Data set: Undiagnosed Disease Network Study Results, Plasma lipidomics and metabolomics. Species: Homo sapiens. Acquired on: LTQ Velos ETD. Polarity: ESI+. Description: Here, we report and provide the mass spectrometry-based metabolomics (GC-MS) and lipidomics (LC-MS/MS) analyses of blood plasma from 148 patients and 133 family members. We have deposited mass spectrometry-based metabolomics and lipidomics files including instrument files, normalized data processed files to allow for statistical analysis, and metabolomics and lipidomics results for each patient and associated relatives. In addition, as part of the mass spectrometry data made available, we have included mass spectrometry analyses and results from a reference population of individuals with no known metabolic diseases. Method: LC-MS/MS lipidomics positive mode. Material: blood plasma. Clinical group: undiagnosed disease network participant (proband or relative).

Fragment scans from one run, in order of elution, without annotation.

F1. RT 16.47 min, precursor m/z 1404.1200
mass_to_charge = [683.6743,684.5671,701.5714,702.5807,703.5636,715.5596,716.6817,884.6104,885.6299,886.6313]
relInt = [22,26,836,999,300,29,41,448,727,241]

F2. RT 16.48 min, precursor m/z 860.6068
mass_to_charge = [518.5058,536.5119,680.6233,698.6678,724.6962,775.5597,802.6511,842.6664]
relInt = [593,150,32,31,27,34,49,999]

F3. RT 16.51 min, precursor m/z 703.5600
mass_to_charge = [184.0641,185.0659,186.0547,684.7855,685.6732]
relInt = [999,311,120,24,148]

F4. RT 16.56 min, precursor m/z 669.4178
mass_to_charge = [426.8865,454.9926,477.2701,544.6425,545.5300,555.2850,581.8746,593.3976,609.6005,611.4559,614.3834,639.9694,651.6179,652.6451,660.0869]
relInt = [30,25,29,47,152,28,43,24,23,999,22,34,20,23,28]

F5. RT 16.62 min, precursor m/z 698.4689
mass_to_charge = [443.1766,499.2395,515.4609,555.3022,611.3644]
relInt = [45,999,35,747,183]

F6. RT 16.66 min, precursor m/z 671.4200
mass_to_charge = [269.1518,311.3594,313.1081,369.2759,399.3585,502.4085,517.3286,540.5600,541.5634,544.5141,547.5125,550.5921,551.2726,554.3901,556.3315,568.6897,573.4848,579.4481,590.7979,596.2199,611.4612,612.3228,613.3958,615.1359,627.8603,652.5264,653.6443,663.1372]
relInt = [36,29,25,27,25,36,33,37,52,32,45,43,69,48,35,31,47,30,27,52,180,999,511,24,38,51,171,24]

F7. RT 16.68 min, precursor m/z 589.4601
mass_to_charge = [253.1985,264.2877,266.2956,277.2446,282.8608,319.2584,327.2847,363.2720,385.0260,403.2300,472.4481,486.8569,501.4767,502.3900,503.3803,504.0278,507.1367,513.3565,515.1677,529.5881,530.6271,531.4407,532.4248,533.2785,553.4991,559.2339,571.1829,572.0259]
relInt = [43,30,40,36,41,40,39,26,28,42,31,31,26,45,36,32,35,26,36,89,57,999,29,34,48,31,205,75]

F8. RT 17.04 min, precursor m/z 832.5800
mass_to_charge = [184.0263,185.0360,186.0941,750.6290,773.4615]
relInt = [999,250,75,170,25]

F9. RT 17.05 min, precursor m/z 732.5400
mass_to_charge = [183.9951,185.0022,186.0078,591.4616,732.5391]
relInt = [999,279,114,145,21]

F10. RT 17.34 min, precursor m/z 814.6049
mass_to_charge = [146.9819,184.0731,264.0182,387.9376,421.4066,463.2907,466.7560,609.4858,627.4569,631.4689,671.3306,755.4592,782.2974,794.5441]
relInt = [315,588,44,46,46,49,48,156,53,999,55,135,48,46]

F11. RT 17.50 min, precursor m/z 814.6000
mass_to_charge = [627.5245,628.5601,629.5271,755.6364,756.5547]
relInt = [122,200,999,21,298]

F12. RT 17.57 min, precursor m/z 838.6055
mass_to_charge = [651.6360,652.7755,653.6204,751.8787,778.6601,780.6918]
relInt = [26,25,999,25,140,443]

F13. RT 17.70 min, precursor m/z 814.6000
mass_to_charge = [627.6157,628.6041,629.5954,673.6149,756.5956]
relInt = [133,188,999,90,894]

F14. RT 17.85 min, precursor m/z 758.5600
mass_to_charge = [184.0438,185.0287,186.0168]
relInt = [999,268,109]

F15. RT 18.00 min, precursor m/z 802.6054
mass_to_charge = [100.0668,117.9073,146.9820,184.0733,270.2216,444.2205,445.2224,462.8393,543.3036,551.5842,572.7322,619.4677,633.7924,640.0316,670.7568,720.4540]
relInt = [52,52,180,999,64,150,124,51,50,57,62,370,77,56,67,103]

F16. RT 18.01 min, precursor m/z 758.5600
mass_to_charge = [183.9982,184.9947,185.9942]
relInt = [999,275,110]

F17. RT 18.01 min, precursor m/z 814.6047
mass_to_charge = [91.0543,93.0695,95.0856,105.0695,119.0857,124.9995,131.0843,184.0732,203.1806,317.3739,341.3057,342.3082,343.3103,628.5433,629.5426,644.4473,673.5195]
relInt = [39,30,50,34,24,37,25,999,28,20,112,135,79,21,213,21,50]

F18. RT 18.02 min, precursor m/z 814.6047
mass_to_charge = [183.9970,627.5536,628.5496,629.5532,673.5026,756.5721]
relInt = [31,94,129,802,86,999]

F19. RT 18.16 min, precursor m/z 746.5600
mass_to_charge = [184.0554,185.0540,186.0424,362.3604,622.5277]
relInt = [999,267,95,69,152]

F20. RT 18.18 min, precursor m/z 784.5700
mass_to_charge = [183.9986,185.0026,185.9946,504.2552,724.3985,725.4701]
relInt = [999,199,47,35,28,36]

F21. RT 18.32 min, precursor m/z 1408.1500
mass_to_charge = [685.5453,686.5819,703.5909,704.5767,705.5526,717.5441,718.5725,886.0642,886.7103,887.6469,888.6299]
relInt = [25,25,859,999,193,38,49,59,539,758,178]

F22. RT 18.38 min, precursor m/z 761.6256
mass_to_charge = [184.0741,185.0179,281.0993,477.3311,491.3030,503.2238,505.2319,517.2705,519.3968,520.6823,560.4758,576.5956,579.5237,621.5368,684.7950,702.5492,703.6086,727.0120,743.5391,744.3842,745.4317]
relInt = [994,23,72,71,153,81,102,125,40,27,53,88,54,24,45,59,999,61,779,29,120]

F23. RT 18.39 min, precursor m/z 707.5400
mass_to_charge = [184.0081,185.0198,186.1254,187.0125,689.4398]
relInt = [999,301,177,42,55]

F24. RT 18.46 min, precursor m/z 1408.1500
mass_to_charge = [685.5427,703.5862,704.6154,705.7043,717.7346,718.6578,886.6738,887.6902,888.7051]
relInt = [26,741,999,288,31,53,521,758,310]

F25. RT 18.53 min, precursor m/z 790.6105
mass_to_charge = [184.0207,610.6476,649.5075,732.5399]
relInt = [173,46,140,999]

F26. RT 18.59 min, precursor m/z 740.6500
mass_to_charge = [184.0862,185.0802,186.0808,599.6375,710.7454,722.6917]
relInt = [999,262,106,30,30,161]

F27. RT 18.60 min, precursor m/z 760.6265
mass_to_charge = [146.9818,184.0732,537.5701,555.5807,576.5573,577.5628,701.5550,760.6285]
relInt = [102,55,24,23,21,999,477,40]

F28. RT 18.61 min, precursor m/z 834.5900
mass_to_charge = [183.9894,184.9767,186.0024,649.5958,747.4874,752.6366]
relInt = [999,250,82,100,47,37]

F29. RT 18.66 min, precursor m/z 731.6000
mass_to_charge = [184.0172,184.9839,186.0366,682.0944,713.5462]
relInt = [999,267,87,95,185]

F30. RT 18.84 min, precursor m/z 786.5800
mass_to_charge = [124.9997,184.0732,185.0769,186.0776,187.0809]
relInt = [38,999,415,381,85]
